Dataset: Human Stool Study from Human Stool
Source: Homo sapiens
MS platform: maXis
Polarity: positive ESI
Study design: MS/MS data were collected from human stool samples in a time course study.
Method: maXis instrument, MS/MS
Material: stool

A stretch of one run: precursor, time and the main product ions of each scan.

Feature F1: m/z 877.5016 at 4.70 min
mass | rel. int.
:--- | :---
133.089 | 7
155.071 | 6
164.068 | 6
180.102 | 17
258.101 | 5
305.186 | 14
355.160 | 9
583.309 | 5
875.392 | 6
877.502 | 100

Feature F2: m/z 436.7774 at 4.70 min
mass | rel. int.
:--- | :---
110.071 | 31
120.081 | 31
133.089 | 71
156.077 | 33
166.087 | 54
180.101 | 100
294.140 | 27
339.103 | 27
378.096 | 34
420.148 | 27

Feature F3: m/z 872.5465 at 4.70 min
mass | rel. int.
:--- | :---
133.086 | 100
168.104 | 25
177.115 | 43
180.102 | 61
182.081 | 24
245.165 | 26
305.184 | 66
306.191 | 28
855.501 | 33
872.535 | 25

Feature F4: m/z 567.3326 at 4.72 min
mass | rel. int.
:--- | :---
111.043 | 42
133.086 | 100
134.093 | 50
137.060 | 43
155.072 | 48
166.087 | 35
177.111 | 52
180.105 | 79
283.177 | 34
305.184 | 32

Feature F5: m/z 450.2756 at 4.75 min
mass | rel. int.
:--- | :---
102.068 | 56
120.083 | 22
124.081 | 52
133.086 | 100
146.094 | 57
155.098 | 32
162.095 | 21
168.100 | 29
177.110 | 51
180.103 | 45

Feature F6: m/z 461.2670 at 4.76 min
mass | rel. int.
:--- | :---
131.070 | 20
133.086 | 64
164.074 | 19
166.083 | 26
168.076 | 20
177.112 | 42
180.102 | 100
181.106 | 27
207.114 | 33
294.133 | 20

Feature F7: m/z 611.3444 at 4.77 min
mass | rel. int.
:--- | :---
343.165 | 36
344.173 | 42
345.181 | 100
346.184 | 22
470.264 | 72
471.268 | 29
486.261 | 69
487.263 | 20
609.328 | 17
611.341 | 94

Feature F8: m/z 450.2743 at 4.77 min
mass | rel. int.
:--- | :---
102.067 | 45
120.080 | 74
124.080 | 32
133.085 | 66
166.086 | 71
171.111 | 59
177.109 | 35
180.102 | 100
183.115 | 34
279.167 | 45

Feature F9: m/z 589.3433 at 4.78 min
mass | rel. int.
:--- | :---
133.085 | 100
155.071 | 36
177.112 | 35
180.100 | 27
255.160 | 20
297.164 | 23
311.197 | 20
324.199 | 20
327.204 | 21
364.737 | 23

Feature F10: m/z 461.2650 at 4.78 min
mass | rel. int.
:--- | :---
116.074 | 12
120.082 | 26
144.080 | 12
157.063 | 16
162.093 | 16
164.075 | 12
168.078 | 25
180.101 | 100
207.112 | 93
235.105 | 18

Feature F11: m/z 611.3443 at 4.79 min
mass | rel. int.
:--- | :---
180.102 | 13
343.166 | 26
344.173 | 29
345.180 | 61
470.265 | 54
471.270 | 21
486.259 | 46
487.265 | 16
609.327 | 16
611.345 | 100

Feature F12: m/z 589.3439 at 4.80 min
mass | rel. int.
:--- | :---
111.046 | 24
133.086 | 53
155.071 | 24
177.113 | 51
180.101 | 100
242.154 | 26
297.140 | 23
322.212 | 43
465.174 | 22
587.312 | 26
